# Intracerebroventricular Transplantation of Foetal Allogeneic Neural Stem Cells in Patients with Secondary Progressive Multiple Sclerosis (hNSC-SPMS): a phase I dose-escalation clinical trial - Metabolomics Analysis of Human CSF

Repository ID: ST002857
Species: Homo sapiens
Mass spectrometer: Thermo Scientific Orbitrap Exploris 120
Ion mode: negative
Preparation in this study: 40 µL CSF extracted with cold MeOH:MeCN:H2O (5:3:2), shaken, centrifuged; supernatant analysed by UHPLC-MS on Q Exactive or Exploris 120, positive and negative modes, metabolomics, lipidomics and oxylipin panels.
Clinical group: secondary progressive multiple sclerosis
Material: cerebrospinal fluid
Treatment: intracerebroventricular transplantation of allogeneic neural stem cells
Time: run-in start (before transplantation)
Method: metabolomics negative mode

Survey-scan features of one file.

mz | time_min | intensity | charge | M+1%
630.9596 | 0.79 | 4.3e5 | - | -
709.9786 | 0.79 | 3.5e5 | 2 | 44
700.9261 | 0.79 | 3.4e5 | - | -
679.9196 | 0.79 | 3.4e5 | - | -
553.9882 | 0.79 | 3.3e5 | - | -
661.9695 | 0.79 | 2.8e5 | - | -
553.9597 | 0.79 | 2.5e5 | - | -
497.9631 | 0.79 | 2.5e5 | - | -
921.9069 | 0.79 | 2.2e5 | - | -
740.0029 | 0.79 | 1.9e5 | - | -
885.9608 | 0.79 | 1.8e5 | - | -
689.4755 | 0.79 | 1.5e5 | - | -
615.4592 | 0.79 | 1.4e5 | - | -
881.4075 | 0.79 | 1.3e5 | - | -
721.9589 | 0.79 | 6.1e5 | - | -
753.9362 | 0.79 | 5.2e5 | - | -
594.9896 | 0.79 | 3.6e5 | - | -
851.8846 | 0.79 | 3.0e5 | - | -
802.8962 | 0.79 | 2.9e5 | - | -
778.9344 | 0.79 | 2.5e5 | - | -
835.9384 | 0.79 | 2.2e5 | - | -
619.9301 | 0.79 | 2.0e5 | - | -
225.0245 | 0.79 | 1.8e5 | - | -
903.0058 | 0.79 | 1.7e5 | - | -
912.8828 | 0.79 | 1.2e5 | - | -
844.8783 | 0.79 | 1.2e5 | - | -
515.9138 | 0.79 | 9.6e4 | - | -
586.9743 | 0.80 | 1.2e6 | 2 | 38
545.9727 | 0.80 | 9.7e5 | - | -
700.9539 | 0.80 | 9.4e5 | - | -
692.9385 | 0.80 | 9.1e5 | 2 | 42
143.0212 | 0.80 | 9.0e5 | - | -
774.9415 | 0.80 | 6.3e5 | - | -
778.9919 | 0.80 | 5.9e5 | - | -
485.0032 | 0.80 | 5.9e5 | - | -
647.9444 | 0.80 | 5.3e5 | - | -
908.9177 | 0.80 | 5.1e5 | - | -
614.9585 | 0.80 | 4.7e5 | - | -
705.9250 | 0.80 | 4.7e5 | - | -
320.9971 | 0.80 | 4.6e5 | - | -
839.9039 | 0.80 | 4.5e5 | - | -
607.4723 | 0.80 | 4.5e5 | - | -
655.9592 | 0.80 | 4.4e5 | - | -
688.9731 | 0.80 | 4.4e5 | - | -
640.9639 | 0.80 | 4.3e5 | - | -
794.9376 | 0.80 | 4.2e5 | - | -
827.9225 | 0.80 | 4.1e5 | - | -
620.9676 | 0.80 | 4.1e5 | - | -
579.9664 | 0.80 | 4.1e5 | - | -
926.9673 | 0.80 | 3.9e5 | - | -
815.9431 | 0.80 | 3.9e5 | - | -
635.9629 | 0.80 | 3.9e5 | - | -
659.9248 | 0.80 | 3.4e5 | - | -
672.4349 | 0.80 | 3.1e5 | - | -
227.1013 | 0.80 | 3.1e5 | - | -
820.9162 | 0.80 | 3.0e5 | - | -
729.9466 | 0.80 | 3.0e5 | - | -
782.9283 | 0.80 | 2.7e5 | - | -
794.9096 | 0.80 | 2.7e5 | - | -
724.9839 | 0.80 | 2.6e5 | - | -
347.0198 | 0.80 | 2.6e5 | - | -
669.4789 | 0.80 | 2.4e5 | - | -
746.4228 | 0.80 | 2.2e5 | - | -
635.9911 | 0.80 | 2.2e5 | - | -
856.9444 | 0.80 | 2.1e5 | - | -
782.9572 | 0.80 | 1.9e5 | - | -
888.9217 | 0.80 | 1.8e5 | - | -
576.9979 | 0.80 | 1.8e5 | - | -
765.8896 | 0.80 | 1.6e5 | - | -
332.0034 | 0.80 | 1.5e5 | - | -
534.9878 | 0.80 | 1.4e5 | - | -
733.9401 | 0.80 | 9.0e5 | 1 | 30
403.0001 | 0.80 | 8.2e5 | - | -
411.9907 | 0.80 | 7.7e5 | - | -
590.9676 | 0.80 | 7.2e5 | - | -
688.9456 | 0.80 | 5.0e5 | - | -
681.4596 | 0.80 | 5.0e5 | - | -
552.0357 | 0.80 | 4.8e5 | - | -
567.0062 | 0.80 | 4.6e5 | - | -
726.9323 | 0.80 | 3.6e5 | - | -
594.9612 | 0.80 | 3.5e5 | - | -
524.9957 | 0.80 | 3.5e5 | - | -
676.9645 | 0.80 | 3.2e5 | - | -
634.0389 | 0.80 | 3.1e5 | - | -
734.4418 | 0.80 | 3.1e5 | 2 | 86
712.9631 | 0.80 | 2.8e5 | - | -
720.9214 | 0.80 | 2.6e5 | - | -
966.9589 | 0.80 | 2.4e5 | - | -
649.0096 | 0.80 | 2.3e5 | - | -
802.9262 | 0.80 | 2.1e5 | - | -
512.9868 | 0.80 | 2.1e5 | - | -
691.9009 | 0.80 | 1.9e5 | - | -
830.9484 | 0.80 | 1.8e5 | - | -
183.0137 | 0.80 | 1.7e5 | - | -
113.9935 | 0.80 | 1.6e5 | - | -
494.9486 | 0.80 | 1.6e5 | - | -
974.8895 | 0.80 | 1.5e5 | - | -
185.0431 | 0.80 | 1.4e5 | - | -
754.9735 | 0.80 | 1.4e5 | - | -
428.9769 | 0.80 | 1.1e5 | - | -
708.9409 | 0.81 | 2.7e5 | - | -
609.8976 | 0.81 | 1.8e5 | - | -
255.1075 | 0.81 | 1.6e5 | - | -
724.8869 | 0.82 | 1.3e5 | - | -
87.0452 | 0.82 | 1.2e5 | - | -
594.9034 | 0.82 | 1.0e5 | - | -
608.9004 | 0.82 | 9.7e4 | - | -
344.9582 | 0.82 | 5.8e5 | - | -
532.9257 | 0.82 | 3.7e5 | - | -
572.9181 | 0.82 | 3.3e5 | - | -
420.9329 | 0.82 | 2.4e5 | - | -
638.8902 | 0.82 | 2.4e5 | - | -
542.9284 | 0.82 | 1.9e5 | - | -
589.9015 | 0.82 | 1.7e5 | - | -
744.8543 | 0.82 | 1.7e5 | - | -
678.8821 | 0.82 | 1.4e5 | - | -
412.9458 | 0.82 | 1.4e5 | - | -
534.9413 | 0.82 | 1.3e5 | - | -
97.0408 | 0.82 | 1.2e5 | - | -
474.9411 | 0.83 | 7.9e5 | 1 | 8
156.9909 | 0.83 | 7.0e5 | - | -
208.9859 | 0.83 | 6.1e5 | - | -
215.0328 | 0.83 | 5.4e5 | - | -
173.0092 | 0.83 | 4.8e5 | - | -
384.9507 | 0.83 | 4.4e5 | - | -
604.8667 | 0.83 | 3.2e5 | - | -
142.9986 | 0.83 | 3.1e5 | - | -
450.9225 | 0.83 | 2.9e5 | - | -
502.9360 | 0.83 | 2.8e5 | - | -
217.0299 | 0.83 | 2.4e5 | - | -
670.8384 | 0.83 | 2.2e5 | - | -
94.9806 | 0.83 | 2.2e5 | - | -
210.9829 | 0.83 | 2.1e5 | - | -
112.9881 | 0.83 | 2.0e5 | - | -
460.9254 | 0.83 | 2.0e5 | - | -
111.0088 | 0.83 | 1.6e5 | - | -
196.9833 | 0.83 | 1.5e5 | - | -
596.8794 | 0.83 | 1.5e5 | - | -
620.8407 | 0.83 | 1.5e5 | - | -
386.9427 | 0.83 | 1.5e5 | - | -
662.8518 | 0.83 | 1.4e5 | - | -
702.8438 | 0.83 | 1.2e5 | - | -
792.8339 | 0.83 | 1.1e5 | - | -
466.9252 | 0.83 | 1.1e5 | - | -
330.9428 | 0.83 | 1.0e5 | - | -
726.8048 | 0.83 | 8.3e4 | - | -
566.8900 | 0.83 | 7.6e4 | - | -
131.0826 | 0.83 | 7.4e4 | - | -
816.7948 | 0.83 | 7.0e4 | - | -
352.9454 | 0.83 | 1.4e6 | - | -
392.9380 | 0.83 | 1.0e6 | - | -
226.9964 | 0.83 | 9.8e5 | 1 | 6
458.9099 | 0.83 | 7.7e5 | - | -
564.8742 | 0.83 | 5.1e5 | - | -
482.8711 | 0.83 | 5.0e5 | - | -
498.9024 | 0.83 | 4.7e5 | 1 | 23
302.9477 | 0.83 | 3.8e5 | - | -
588.8354 | 0.83 | 3.3e5 | - | -
368.9194 | 0.83 | 3.0e5 | - | -
522.8636 | 0.83 | 2.8e5 | - | -
408.9119 | 0.83 | 2.7e5 | - | -
612.7964 | 0.83 | 2.6e5 | - | -
490.9151 | 0.83 | 2.3e5 | - | -
628.8279 | 0.83 | 2.3e5 | - | -
506.8322 | 0.83 | 2.2e5 | - | -
694.7997 | 0.83 | 1.9e5 | - | -
440.8604 | 0.83 | 1.7e5 | - | -
580.8480 | 0.83 | 1.7e5 | - | -
326.9664 | 0.83 | 1.6e5 | - | -
514.8762 | 0.83 | 1.6e5 | - | -
287.9772 | 0.83 | 1.5e5 | - | -
824.7249 | 0.83 | 1.5e5 | - | -
734.7923 | 0.83 | 1.4e5 | - | -
686.8124 | 0.83 | 1.4e5 | - | -
378.9222 | 0.83 | 1.3e5 | - | -
604.8093 | 0.83 | 1.2e5 | - | -
526.8972 | 0.83 | 1.2e5 | - | -
840.7557 | 0.83 | 1.1e5 | - | -
882.7666 | 0.83 | 1.1e5 | - | -
444.8942 | 0.83 | 1.1e5 | - | -
628.7704 | 0.83 | 9.8e4 | - | -
734.7349 | 0.83 | 9.5e4 | - | -
492.9066 | 0.83 | 9.3e4 | - | -
750.7656 | 0.83 | 9.2e4 | - | -
758.7528 | 0.83 | 8.6e4 | - | -
516.8683 | 0.83 | 8.1e4 | - | -
362.8912 | 0.83 | 8.1e4 | - | -
484.8865 | 0.83 | 8.0e4 | - | -
310.9350 | 0.83 | 1.2e6 | 1 | 6
376.9067 | 0.83 | 8.1e5 | 1 | 7
244.9631 | 0.83 | 4.6e5 | - | -
220.9446 | 0.83 | 4.4e5 | - | -
173.1044 | 0.83 | 4.1e5 | - | -
188.9393 | 0.83 | 4.0e5 | - | -
286.9164 | 0.83 | 3.8e5 | - | -
400.8678 | 0.83 | 3.8e5 | - | -
272.9581 | 0.83 | 3.8e5 | - | -
326.9089 | 0.83 | 2.8e5 | - | -
294.9035 | 0.83 | 2.6e5 | - | -
304.9399 | 0.83 | 2.2e5 | - | -
